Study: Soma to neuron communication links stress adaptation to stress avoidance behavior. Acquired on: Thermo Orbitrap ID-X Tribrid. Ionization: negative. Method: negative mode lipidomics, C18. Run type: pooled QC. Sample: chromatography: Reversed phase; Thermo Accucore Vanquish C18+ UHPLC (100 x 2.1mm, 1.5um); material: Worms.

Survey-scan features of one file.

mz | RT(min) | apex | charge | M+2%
910.5439 | 4.69 | 8.6e4 | - | -
315.0753 | 4.69 | 5.2e4 | - | -
441.2491 | 4.69 | 4.4e4 | - | -
643.1555 | 4.72 | 8.5e4 | - | -
860.5642 | 4.72 | 8.1e4 | - | -
832.5338 | 4.74 | 6.8e4 | - | -
435.1511 | 4.77 | 1.7e5 | 1 | -
742.4433 | 4.77 | 9.8e4 | - | -
921.5679 | 4.77 | 6.5e4 | - | -
331.2640 | 4.77 | 6.5e4 | - | -
505.2288 | 4.77 | 5.7e4 | - | -
491.2129 | 4.77 | 4.6e4 | - | -
369.3370 | 4.79 | 8.3e4 | - | -
876.5373 | 4.79 | 8.0e4 | 1 | -
513.4156 | 4.79 | 6.8e4 | - | -
453.3945 | 4.82 | 2.1e5 | - | -
503.2137 | 4.82 | 1.7e5 | - | -
435.3143 | 4.82 | 1.7e5 | - | -
856.5329 | 4.82 | 1.6e5 | 1 | -
424.3873 | 4.82 | 1.5e5 | - | -
353.1602 | 4.82 | 6.1e4 | - | -
275.1499 | 4.84 | 2.2e5 | - | -
916.5323 | 4.84 | 2.1e5 | - | -
329.1242 | 4.84 | 1.6e5 | - | -
432.1926 | 4.84 | 1.2e5 | - | -
828.5024 | 4.84 | 1.1e5 | - | -
391.2335 | 4.84 | 9.4e4 | - | -
325.1292 | 4.84 | 8.5e4 | - | -
357.2642 | 4.84 | 7.1e4 | - | -
419.2386 | 4.87 | 3.9e5 | - | -
287.1135 | 4.87 | 2.9e5 | - | -
357.1915 | 4.87 | 2.6e5 | - | -
386.3272 | 4.87 | 2.4e5 | - | -
484.2131 | 4.87 | 2.2e5 | - | -
315.1811 | 4.87 | 2.1e5 | - | -
447.2232 | 4.87 | 2.1e5 | - | -
299.1862 | 4.87 | 2.0e5 | - | -
421.2076 | 4.87 | 1.9e5 | - | -
287.1498 | 4.87 | 1.8e5 | - | -
417.1762 | 4.87 | 1.5e5 | - | -
291.1449 | 4.87 | 1.5e5 | - | -
533.2963 | 4.87 | 1.4e5 | - | -
477.2701 | 4.87 | 1.4e5 | - | -
363.1656 | 4.87 | 1.3e5 | - | -
303.1811 | 4.87 | 1.3e5 | - | -
432.2315 | 4.87 | 1.3e5 | - | -
413.2904 | 4.87 | 1.3e5 | - | -
465.2339 | 4.87 | 1.2e5 | - | -
359.1343 | 4.87 | 1.2e5 | - | -
285.0979 | 4.87 | 1.2e5 | - | -
315.1085 | 4.87 | 1.1e5 | - | -
753.4486 | 4.87 | 1.1e5 | - | -
261.0978 | 4.87 | 1.1e5 | - | -
812.5069 | 4.87 | 1.1e5 | - | -
347.2073 | 4.87 | 1.0e5 | - | -
385.1499 | 4.87 | 9.4e4 | - | -
395.1919 | 4.87 | 9.2e4 | - | -
429.1763 | 4.87 | 9.1e4 | - | -
257.2120 | 4.87 | 9.0e4 | - | -
353.1966 | 4.87 | 8.5e4 | - | -
327.1085 | 4.87 | 8.2e4 | - | -
549.2914 | 4.87 | 8.0e4 | - | -
345.1190 | 4.87 | 7.7e4 | - | -
437.2027 | 4.87 | 7.5e4 | - | -
774.4920 | 4.87 | 7.1e4 | - | -
471.3324 | 4.87 | 6.6e4 | - | -
255.2215 | 4.90 | 3.4e5 | - | -
257.1392 | 4.90 | 3.2e5 | - | -
255.2467 | 4.90 | 2.8e5 | - | -
431.1929 | 4.90 | 2.4e5 | - | -
430.1130 | 4.90 | 2.3e5 | - | -
433.1125 | 4.90 | 2.2e5 | - | -
375.2020 | 4.90 | 2.1e5 | - | -
331.1761 | 4.90 | 1.9e5 | - | -
303.1082 | 4.90 | 1.9e5 | - | -
533.4547 | 4.90 | 1.8e5 | - | -
343.1395 | 4.90 | 1.8e5 | - | -
257.1755 | 4.90 | 1.7e5 | - | -
321.1553 | 4.90 | 1.6e5 | - | -
379.1968 | 4.90 | 1.6e5 | - | -
413.1814 | 4.90 | 1.6e5 | - | -
401.1813 | 4.90 | 1.5e5 | - | -
429.2491 | 4.90 | 1.5e5 | - | -
581.1910 | 4.90 | 1.5e5 | - | -
433.2438 | 4.90 | 1.5e5 | - | -
463.2546 | 4.90 | 1.4e5 | - | -
385.1865 | 4.90 | 1.3e5 | - | -
417.2490 | 4.90 | 1.3e5 | - | -
313.2017 | 4.90 | 1.2e5 | - | -
385.2229 | 4.90 | 1.2e5 | - | -
271.0824 | 4.90 | 1.2e5 | - | -
545.2961 | 4.90 | 1.2e5 | - | -
575.3430 | 4.90 | 1.2e5 | - | -
277.1292 | 4.90 | 1.1e5 | - | -
453.2339 | 4.90 | 1.0e5 | - | -
573.2913 | 4.90 | 9.8e4 | - | -
493.4258 | 4.90 | 8.3e4 | - | -
483.3323 | 4.90 | 8.3e4 | - | -
421.2441 | 4.90 | 8.1e4 | - | -
431.2647 | 4.90 | 5.6e4 | - | -
345.1551 | 4.92 | 3.2e5 | 1 | -
489.3428 | 4.92 | 3.1e5 | 1 | -
537.4886 | 4.92 | 1.9e5 | - | -
890.5750 | 4.92 | 1.6e5 | - | -
505.2649 | 4.92 | 1.5e5 | - | -
319.1397 | 4.92 | 1.4e5 | - | -
578.2341 | 4.92 | 1.3e5 | - | -
810.4917 | 4.92 | 1.1e5 | - | -
289.1655 | 4.92 | 1.1e5 | - | -
391.1605 | 4.92 | 1.0e5 | - | -
349.1499 | 4.92 | 1.0e5 | - | -
451.2179 | 4.92 | 1.0e5 | - | -
513.3425 | 4.92 | 7.7e4 | - | -
295.1186 | 4.92 | 7.3e4 | - | -
551.2707 | 4.92 | 6.2e4 | - | -
491.3586 | 4.95 | 2.3e5 | - | -
858.5490 | 4.95 | 1.3e5 | - | -
487.2181 | 4.95 | 7.0e4 | - | -
445.2543 | 4.97 | 3.2e5 | 1 | 23
461.3301 | 4.97 | 1.5e5 | - | -
288.2924 | 4.97 | 1.2e5 | - | -
510.2287 | 4.97 | 1.2e5 | - | -
399.3111 | 4.97 | 1.1e5 | - | -
439.2368 | 4.97 | 7.9e4 | - | -
799.4950 | 4.97 | 7.4e4 | - | -
458.2078 | 4.97 | 6.4e4 | - | -
415.2698 | 4.97 | 5.2e4 | - | -
457.2093 | 5.00 | 1.2e5 | - | -
798.4923 | 5.00 | 8.5e4 | - | -
541.3744 | 5.00 | 6.2e4 | - | -
762.4915 | 5.00 | 6.2e4 | - | -
290.1323 | 5.00 | 5.7e4 | - | -
481.2289 | 5.00 | 5.4e4 | - | -
315.2176 | 5.00 | 4.8e4 | - | -
920.5643 | 5.02 | 1.6e5 | 1 | -
272.1220 | 5.02 | 6.5e4 | - | -
425.2903 | 5.02 | 5.9e4 | - | -
844.5331 | 5.02 | 5.2e4 | - | -
788.5078 | 5.05 | 9.1e4 | 1 | -
437.3997 | 5.05 | 6.8e4 | - | -
859.5522 | 5.05 | 6.0e4 | - | -
509.1702 | 5.05 | 5.3e4 | - | -
381.2067 | 5.07 | 1.0e5 | - | -
341.3057 | 5.10 | 8.9e4 | - | -
255.2415 | 5.10 | 6.1e4 | - | -
480.3457 | 5.12 | 2.7e5 | 1 | -
872.5647 | 5.12 | 1.9e5 | 1 | -
796.4761 | 5.12 | 4.9e4 | - | -
367.0886 | 5.12 | 4.8e4 | - | -
882.5491 | 5.15 | 2.4e5 | 1 | 15
866.5543 | 5.15 | 4.3e4 | - | -
834.5495 | 5.18 | 1.0e5 | - | -
864.5388 | 5.18 | 4.7e4 | - | -
697.3593 | 5.20 | 1.1e5 | 1 | -
389.2670 | 5.23 | 1.4e5 | - | -
325.2746 | 5.23 | 1.3e5 | - | -
772.5125 | 5.23 | 6.8e4 | - | -
942.5694 | 5.23 | 5.9e4 | 1 | -
519.2447 | 5.25 | 1.0e5 | - | -
918.5489 | 5.25 | 9.9e4 | 1 | -
501.2339 | 5.25 | 9.2e4 | - | -
510.3795 | 5.25 | 8.5e4 | - | -
902.5535 | 5.25 | 5.4e4 | - | -
297.2797 | 5.28 | 1.8e5 | 1 | -
559.4578 | 5.30 | 7.1e4 | - | -
433.2544 | 5.30 | 6.4e4 | - | -
627.5566 | 5.33 | 3.1e5 | - | -
269.2387 | 5.33 | 8.2e4 | - | -
613.5410 | 5.35 | 1.3e5 | 1 | -
814.5229 | 5.35 | 6.4e4 | - | -
756.4816 | 5.35 | 5.7e4 | - | -
776.5074 | 5.35 | 5.5e4 | - | -
353.1602 | 5.35 | 4.8e4 | - | -
353.3058 | 5.35 | 4.6e4 | - | -
393.2773 | 5.38 | 2.7e5 | - | -
403.3062 | 5.38 | 1.3e5 | - | -
479.3374 | 5.38 | 1.1e5 | - | -
274.1376 | 5.38 | 7.6e4 | - | -
299.2226 | 5.38 | 6.4e4 | - | -
299.0060 | 5.38 | 4.8e4 | - | -
641.5723 | 5.40 | 1.2e5 | - | -
280.2362 | 5.40 | 5.2e4 | - | -
885.5676 | 5.40 | 4.9e4 | - | -
575.2706 | 5.40 | 4.6e4 | - | -
390.3123 | 5.40 | 4.4e4 | - | -
509.1701 | 5.43 | 2.1e5 | - | -
870.5492 | 5.43 | 9.2e4 | 1 | -
744.4815 | 5.43 | 7.4e4 | - | -
551.4678 | 5.45 | 6.2e4 | - | -
854.5540 | 5.48 | 5.4e4 | - | -
376.1691 | 5.48 | 4.6e4 | - | -
591.3384 | 5.48 | 4.3e4 | - | -
856.5120 | 5.50 | 3.3e5 | 1 | 20
351.2514 | 5.50 | 2.2e5 | - | -
878.5539 | 5.50 | 1.2e5 | 1 | -
880.5698 | 5.50 | 1.1e5 | 1 | -
899.5818 | 5.50 | 4.6e4 | - | -
770.4965 | 5.53 | 9.6e4 | 1 | -
844.5124 | 5.53 | 8.9e4 | - | -
333.2797 | 5.53 | 8.5e4 | - | -
